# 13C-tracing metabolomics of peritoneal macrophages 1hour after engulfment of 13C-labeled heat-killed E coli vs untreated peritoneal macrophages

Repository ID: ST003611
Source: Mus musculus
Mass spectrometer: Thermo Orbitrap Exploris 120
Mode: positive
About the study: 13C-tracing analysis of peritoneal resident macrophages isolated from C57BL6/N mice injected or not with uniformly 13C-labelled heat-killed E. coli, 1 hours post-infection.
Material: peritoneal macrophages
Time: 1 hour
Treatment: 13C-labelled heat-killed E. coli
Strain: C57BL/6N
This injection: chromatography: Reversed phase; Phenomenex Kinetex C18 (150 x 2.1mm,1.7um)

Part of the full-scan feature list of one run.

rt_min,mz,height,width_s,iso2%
2.43,443.240,6.0e4,4,-
2.43,101.071,1.3e6,1,-
2.43,111.092,1.3e6,1,-
2.43,97.076,1.2e6,1,-
2.43,112.087,1.0e6,1,-
2.43,153.114,8.6e5,1,-
2.43,551.894,7.1e5,3,-
2.43,101.035,6.9e5,1,-
2.43,549.416,5.0e5,3,-
2.43,122.071,4.9e5,1,-
2.43,140.082,4.9e5,2,-
2.43,151.098,4.7e5,1,-
2.43,99.092,4.4e5,1,-
2.43,113.108,3.8e5,1,-
2.43,155.129,3.7e5,1,-
2.43,138.103,3.6e5,1,-
2.43,136.087,3.1e5,1,-
2.43,74.060,3.1e5,1,-
2.43,115.050,3.0e5,1,-
2.43,103.087,2.8e5,1,-
2.43,70.065,2.7e5,1,-
2.43,129.066,2.5e5,1,-
2.43,86.080,2.5e5,4,-
2.43,140.118,2.5e5,4,-
2.43,131.082,2.4e5,4,-
2.43,152.118,2.3e5,3,-
2.43,114.103,2.0e5,3,-
2.43,101.108,1.9e5,5,-
2.43,142.098,1.8e5,4,-
2.43,115.087,1.8e5,5,-
2.43,98.072,1.8e5,4,-
2.43,109.076,1.6e5,2,-
2.43,76.039,1.6e5,4,-
2.43,167.093,1.1e5,5,-
2.43,137.082,1.1e5,4,-
2.43,96.068,9.3e4,2,-
2.43,127.087,9.0e4,3,-
2.43,771.488,8.2e4,1,-
2.43,166.134,7.7e4,3,-
2.43,152.082,7.0e4,4,-
2.43,86.060,6.8e4,4,-
2.43,722.506,2.6e5,2,-
2.43,554.371,2.4e5,2,-
2.43,119.082,1.4e5,3,-
2.43,142.134,1.0e5,4,-
2.44,683.435,2.4e5,2,-
2.44,727.461,1.5e5,2,-
2.44,299.258,1.3e5,3,-
2.44,678.479,4.2e5,2,11
2.44,717.455,6.6e4,2,-
2.44,357.803,5.8e4,11,-
2.45,128.118,1.3e6,2,-
2.45,126.103,1.3e6,2,-
2.45,97.076,1.2e6,1,-
2.45,111.092,1.1e6,1,-
2.45,112.087,8.1e5,2,-
2.45,99.092,4.1e5,2,-
2.45,167.129,4.0e5,4,-
2.45,165.113,3.8e5,1,-
2.45,136.087,3.5e5,3,-
2.45,113.108,3.5e5,1,-
2.45,138.103,3.1e5,2,-
2.45,123.079,3.0e5,3,-
2.45,149.082,2.9e5,2,-
2.45,169.145,2.4e5,3,-
2.45,95.061,2.4e5,3,-
2.45,192.124,2.0e5,3,-
2.45,125.107,2.0e5,3,-
2.45,194.140,1.9e5,4,-
2.45,154.134,1.8e5,3,-
2.45,178.109,1.8e5,4,-
2.45,181.145,1.8e5,2,-
2.45,179.129,1.6e5,4,-
2.45,150.103,1.6e5,3,-
2.45,180.124,1.5e5,3,-
2.45,72.081,1.3e5,1,-
2.45,177.113,1.3e5,4,-
2.45,448.291,1.3e5,2,-
2.45,196.156,1.3e5,3,-
2.45,399.272,1.3e5,1,-
2.45,190.109,1.2e5,4,-
2.45,208.156,1.0e5,3,-
2.45,202.109,9.4e4,3,-
2.45,206.140,9.4e4,4,-
2.45,175.098,9.3e4,4,-
2.45,154.098,9.1e4,3,-
2.45,176.093,8.5e4,3,-
2.45,117.066,8.0e4,3,-
2.45,96.056,7.0e4,2,-
2.45,164.118,6.4e4,2,-
2.45,166.097,5.9e4,8,-
2.45,634.453,5.6e5,2,10
2.45,790.538,4.5e5,17,-
2.45,639.408,3.0e5,2,-
2.45,355.245,1.2e5,1,-
2.46,590.427,6.0e5,2,-
2.46,595.382,3.7e5,2,-
2.46,782.061,7.6e4,6,-
2.46,421.340,6.4e4,2,-
2.47,546.400,7.8e5,2,-
2.47,551.356,6.8e5,2,-
2.47,529.881,6.6e5,2,-
2.47,527.403,4.7e5,3,-
2.47,791.541,2.6e5,16,-
2.47,399.358,2.3e5,3,-
2.47,454.374,9.9e4,4,-
2.47,753.525,8.4e4,35,-
2.47,124.087,1.3e6,1,-
2.47,99.056,1.1e6,1,-
2.47,97.076,9.5e5,1,-
2.47,113.071,9.4e5,1,-
2.47,101.071,8.4e5,1,-
2.47,502.374,5.3e5,2,-
2.47,532.358,2.3e5,3,-
2.47,302.215,8.4e4,2,-
2.47,507.329,7.4e5,2,-
2.47,486.379,6.2e4,1,-
2.48,463.303,8.5e5,2,5
2.48,458.348,3.9e5,2,-
2.48,414.321,2.7e5,2,-
2.48,328.321,8.9e4,2,-
2.48,636.424,7.9e4,5,-
2.48,419.277,6.9e5,2,-
2.48,375.251,2.4e5,2,-
2.48,214.217,1.6e5,2,-
2.48,370.295,1.1e5,1,-
2.48,111.522,8.5e4,2,-
2.48,812.520,7.9e4,10,-
2.48,762.506,6.6e4,15,-
2.48,498.400,6.6e4,2,-
2.49,190.135,3.8e5,2,-
2.49,459.329,1.3e5,4,-
2.50,124.087,1.2e6,2,-
2.50,99.056,1.1e6,2,-
2.50,113.071,9.7e5,2,-
2.50,122.071,3.9e5,3,-
2.50,99.092,3.5e5,3,-
2.50,138.103,3.0e5,2,-
2.50,371.277,7.0e5,2,-
2.50,507.867,4.8e5,3,-
2.50,415.303,4.3e5,2,-
2.50,505.390,3.2e5,3,-
2.50,410.348,2.5e5,2,-
2.50,443.240,1.0e5,1,-
2.50,394.353,9.0e4,2,-
2.50,851.558,6.4e4,20,-
2.51,327.251,8.3e5,2,-
2.51,485.113,4.5e5,2,21
2.51,366.321,2.8e5,2,-
2.51,463.131,2.7e5,1,-
2.51,510.345,2.0e5,3,-
2.51,445.120,2.0e5,2,-
2.51,322.295,1.8e5,2,-
2.51,480.157,1.7e5,1,-
2.51,349.295,1.1e5,2,-
2.51,128.118,1.2e6,2,-
2.51,126.103,1.1e6,3,-
2.51,111.092,9.0e5,2,-
2.51,112.087,6.4e5,3,-
2.51,153.113,6.1e5,2,-
2.51,151.098,3.6e5,2,-
2.51,155.129,3.0e5,2,-
2.51,113.108,2.8e5,3,-
2.51,167.129,2.6e5,4,-
2.51,165.113,2.4e5,4,-
2.51,305.269,1.8e5,2,-
2.51,169.145,1.4e5,2,-
2.51,626.920,1.0e5,3,-
2.51,350.327,7.5e4,2,-
2.51,208.156,7.4e4,1,-
2.51,646.456,6.8e4,3,-
2.51,196.156,6.5e4,5,-
2.51,160.074,6.1e4,4,-
2.51,176.093,5.9e4,3,-
2.51,648.933,5.8e4,6,-
2.51,188.093,5.8e4,3,-
2.52,101.071,9.7e5,3,-
2.52,97.076,9.4e5,2,-
2.52,340.394,4.5e5,3,-
2.52,129.066,2.0e5,3,-
2.52,86.080,1.8e5,5,-
2.52,697.594,9.3e4,19,-
2.52,148.087,7.2e4,4,-
2.52,670.947,5.8e4,3,-
2.52,624.442,5.8e4,4,-
2.52,311.126,2.4e5,2,-
2.52,283.224,2.2e5,1,-
2.52,270.279,1.0e5,1,-
2.52,379.284,5.9e4,1,-
2.52,604.907,1.0e5,5,-
2.52,110.522,9.6e4,1,-
2.52,583.395,8.3e4,3,-
2.53,228.232,9.8e4,2,-
2.53,602.429,7.0e4,4,-
2.53,485.854,3.7e5,3,-
2.53,560.881,1.2e5,5,-
2.54,378.321,1.3e6,2,-
2.54,383.277,3.5e5,2,-
2.54,488.332,1.6e5,3,-
2.54,406.353,1.2e5,2,-
